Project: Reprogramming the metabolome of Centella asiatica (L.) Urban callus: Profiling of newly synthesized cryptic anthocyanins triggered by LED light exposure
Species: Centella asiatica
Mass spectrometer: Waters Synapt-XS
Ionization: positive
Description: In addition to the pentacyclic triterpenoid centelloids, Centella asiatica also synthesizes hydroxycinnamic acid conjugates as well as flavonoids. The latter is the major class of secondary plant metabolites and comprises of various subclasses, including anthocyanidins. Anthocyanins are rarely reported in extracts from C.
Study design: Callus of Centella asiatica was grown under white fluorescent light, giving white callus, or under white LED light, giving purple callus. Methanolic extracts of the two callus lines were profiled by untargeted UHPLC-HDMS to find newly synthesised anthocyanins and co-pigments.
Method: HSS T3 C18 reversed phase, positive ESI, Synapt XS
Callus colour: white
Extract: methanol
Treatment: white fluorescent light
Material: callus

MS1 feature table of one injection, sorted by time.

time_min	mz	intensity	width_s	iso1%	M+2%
2.51	200.650	2.9e2	3	-	-
2.52	372.182	3.3e2	5	-	-
2.52	377.141	2.5e2	4	-	-
2.54	162.074	4.9e2	3	-	-
2.54	286.119	4.4e2	3	-	-
2.57	252.169	3.7e2	4	-	-
2.57	194.138	2.2e2	2	-	-
2.58	254.184	2.5e2	3	-	-
2.60	277.113	2.1e2	3	-	-
2.61	354.318	2.2e2	4	-	-
2.62	364.194	3.4e2	4	-	-
2.63	200.008	2.8e2	8	-	-
2.65	279.189	2.3e2	2	-	-
2.66	203.157	5.9e2	5	-	-
2.67	189.140	4.4e2	3	-	-
2.67	224.148	2.5e2	8	-	-
2.67	182.099	2.1e2	3	-	-
2.68	527.273	2.8e2	3	-	-
2.69	314.211	3.3e2	5	-	-
2.69	254.155	2.3e2	3	-	-
2.69	529.259	2.1e2	2	-	-
2.69	182.096	2.0e2	2	-	-
2.69	418.249	2.6e2	4	-	-
2.69	163.073	2.2e2	3	-	-
2.70	291.111	6.0e2	5	-	-
2.70	505.293	5.0e2	3	-	-
2.70	272.126	3.8e2	3	-	-
2.70	277.114	3.1e2	4	-	-
2.70	298.215	2.5e2	4	-	-
2.70	549.217	2.5e2	3	-	-
2.70	527.289	2.3e2	1	-	-
2.70	187.087	2.1e2	1	-	-
2.71	279.185	2.6e2	3	-	-
2.71	400.183	5.7e2	3	22	-
2.72	200.006	2.2e2	8	-	-
2.72	354.311	1.9e2	2	-	-
2.73	224.152	2.1e2	5	-	-
2.74	400.188	2.2e2	1	-	-
2.74	354.323	1.9e2	3	-	-
2.75	226.144	3.0e2	2	-	-
2.75	194.136	2.0e2	7	-	-
2.75	383.179	5.4e2	2	-	-
2.77	196.134	3.2e2	3	-	-
2.79	194.145	4.7e2	4	-	-
2.79	200.009	2.8e2	3	-	-
2.80	213.109	5.4e2	2	-	-
2.80	213.106	6.2e2	3	-	-
2.81	189.141	4.1e2	2	-	-
2.82	374.144	2.0e2	6	-	-
2.82	206.105	2.7e2	2	-	-
2.82	200.005	2.7e2	4	-	-
2.82	354.316	2.4e2	17	-	-
2.82	504.208	2.3e2	3	-	-
2.83	280.123	2.4e2	9	-	-
2.84	249.085	3.3e2	1	-	-
2.85	231.071	3.2e2	3	-	-
2.86	200.009	2.0e2	5	-	-
2.88	200.005	2.1e2	5	-	-
2.88	194.134	2.0e2	2	-	-
2.90	224.151	2.9e2	3	-	-
2.90	252.094	3.1e2	7	-	-
2.91	252.090	2.0e2	2	-	-
2.92	182.046	2.1e2	10	-	-
2.92	256.191	3.5e2	5	-	-
2.93	286.101	1.9e2	3	-	-
2.93	183.003	2.4e2	18	-	-
2.94	251.173	2.6e2	1	-	-
2.94	372.273	2.2e2	5	-	-
2.94	171.168	2.0e2	1	-	-
2.96	280.124	2.4e2	3	-	-
2.99	280.128	2.3e2	2	-	-
2.99	317.111	3.0e2	8	-	-
3.01	158.976	3.6e2	21	-	-
3.02	194.137	2.0e2	6	-	-
3.02	224.149	2.9e2	9	-	-
3.02	280.124	2.1e2	1	-	-
3.04	200.006	3.1e2	12	-	-
3.06	504.222	2.2e2	2	37	-
3.08	447.188	2.8e2	2	-	-
3.09	171.165	2.8e2	18	-	-
3.10	504.211	2.3e2	3	-	-
3.10	284.152	1.9e2	2	-	-
3.11	185.109	4.0e2	9	-	-
3.11	280.125	3.1e2	5	-	-
3.11	348.179	2.4e2	3	-	-
3.11	369.160	3.0e2	3	-	-
3.11	504.219	2.1e2	3	-	-
3.12	158.017	4.6e2	25	-	-
3.12	171.168	2.7e2	3	-	-
3.13	185.113	3.5e2	2	-	-
3.15	259.153	4.1e2	5	-	-
3.16	158.976	4.6e2	15	-	-
3.16	183.001	2.6e2	6	-	-
3.17	187.144	2.0e2	11	-	-
3.18	224.147	2.7e2	2	-	-
3.18	247.155	2.1e2	2	-	-
3.18	191.010	2.2e2	3	-	-
3.19	259.149	2.6e2	1	-	-
3.20	187.145	2.1e2	1	-	-
3.22	194.136	2.0e2	8	-	-
3.22	275.137	2.4e2	3	-	-
3.23	298.142	6.4e2	4	19	-
3.25	224.149	3.6e2	5	-	-
3.25	275.139	2.2e2	3	-	-
3.25	247.151	3.9e2	8	-	-
3.27	419.178	2.4e2	4	-	-
3.28	183.004	2.9e2	6	-	-
3.29	298.142	4.5e2	3	-	-
3.29	183.000	1.9e2	1	-	-
3.30	200.008	3.3e2	7	-	-
3.30	174.144	2.0e2	5	-	-
3.31	158.018	3.6e2	14	-	-
3.31	171.166	2.7e2	8	-	-
3.31	286.101	2.6e2	3	-	-
3.31	279.187	2.2e2	5	-	-
3.32	256.200	5.8e2	7	-	-
3.32	158.976	3.3e2	5	-	-
3.32	280.121	2.8e2	8	-	-
3.35	200.005	2.7e2	3	-	-
3.39	207.133	3.8e2	7	-	-
3.40	263.159	1.9e2	1	-	-
3.40	121.095	2.5e2	3	-	-
3.40	347.128	2.3e2	3	-	-
3.41	490.238	4.6e2	6	28	-
3.41	280.123	2.6e2	3	-	-
3.41	190.104	2.3e2	5	-	-
3.42	520.253	2.5e2	5	-	-
3.42	446.268	3.8e2	5	-	-
3.42	263.167	1.9e2	3	-	-
3.44	281.174	5.8e2	5	-	-
3.45	263.163	2.4e2	2	-	-
3.45	500.218	3.1e2	3	31	-
3.46	187.143	1.9e2	4	-	-
3.47	286.120	2.0e2	3	-	-
3.48	286.115	2.3e2	3	-	-
3.48	254.184	2.2e2	7	-	-
3.49	280.122	2.7e2	6	-	-
3.49	158.976	4.1e2	6	-	-
3.50	182.999	2.0e2	4	-	-
3.52	171.164	2.6e2	9	-	-
3.52	202.126	2.4e2	9	-	-
3.53	224.153	2.7e2	2	-	-
3.54	183.003	2.1e2	7	-	-
3.55	254.182	2.0e2	4	-	-
3.56	191.011	2.2e2	5	-	-
3.56	280.124	2.9e2	8	-	-
3.59	347.127	4.1e2	4	-	-
3.60	342.170	3.2e2	7	-	-
3.60	279.183	2.3e2	6	-	-
3.60	354.319	2.0e2	1	-	-
3.61	465.231	2.0e2	2	-	-
3.63	322.116	2.0e2	3	-	-
3.64	298.142	3.6e2	5	-	-
3.65	347.128	4.0e2	2	-	-
3.67	171.165	3.3e2	19	-	-
3.69	191.009	2.5e2	2	-	-
3.70	187.143	2.0e2	8	-	-
3.72	200.007	3.9e2	8	-	-
3.72	167.104	2.3e2	3	-	-
3.73	183.002	2.7e2	9	-	-
3.73	228.072	2.3e2	4	-	-
3.75	180.111	2.0e2	2	-	-
3.75	180.104	2.1e2	3	-	-
3.75	174.143	1.9e2	4	-	-
3.75	347.134	2.6e2	1	-	-
3.78	224.149	3.3e2	15	-	-
3.78	311.146	2.7e2	2	-	-
3.78	200.006	2.8e2	3	-	-
3.79	354.318	2.0e2	9	-	-
3.79	194.137	2.2e2	5	-	-
3.79	322.149	1.9e2	2	-	-
3.79	391.117	1.9e2	4	-	-
3.80	191.009	2.0e2	2	-	-
3.81	158.976	5.0e2	48	-	-
3.81	224.112	2.5e2	6	-	-
3.82	311.151	3.4e2	2	-	-
3.82	200.010	2.8e2	2	-	-
3.82	280.120	2.3e2	2	-	-
3.83	354.315	2.0e2	2	-	-
3.85	279.185	2.0e2	5	-	-
3.86	311.154	4.9e2	4	-	-
3.89	187.142	1.9e2	4	-	-
3.90	289.121	2.0e2	2	-	-
3.91	187.145	2.0e2	2	-	-
3.91	307.127	2.0e2	3	-	-
3.92	171.167	2.6e2	1	-	-
3.92	279.190	2.2e2	2	-	-
3.93	224.149	3.0e2	10	-	-
3.93	289.115	2.4e2	2	-	-
3.93	343.177	2.4e2	5	-	-
3.94	363.104	2.3e2	1	-	-
3.94	472.192	3.8e2	5	-	-
3.94	194.139	2.3e2	3	-	-
3.95	190.124	2.3e2	3	-	-
3.95	191.011	2.2e2	12	-	-
3.97	227.121	2.2e2	5	-	-
3.97	348.127	2.1e2	7	-	-
3.98	183.002	2.5e2	9	-	-
3.99	363.101	2.3e2	3	-	-
3.99	279.187	1.9e2	5	-	-
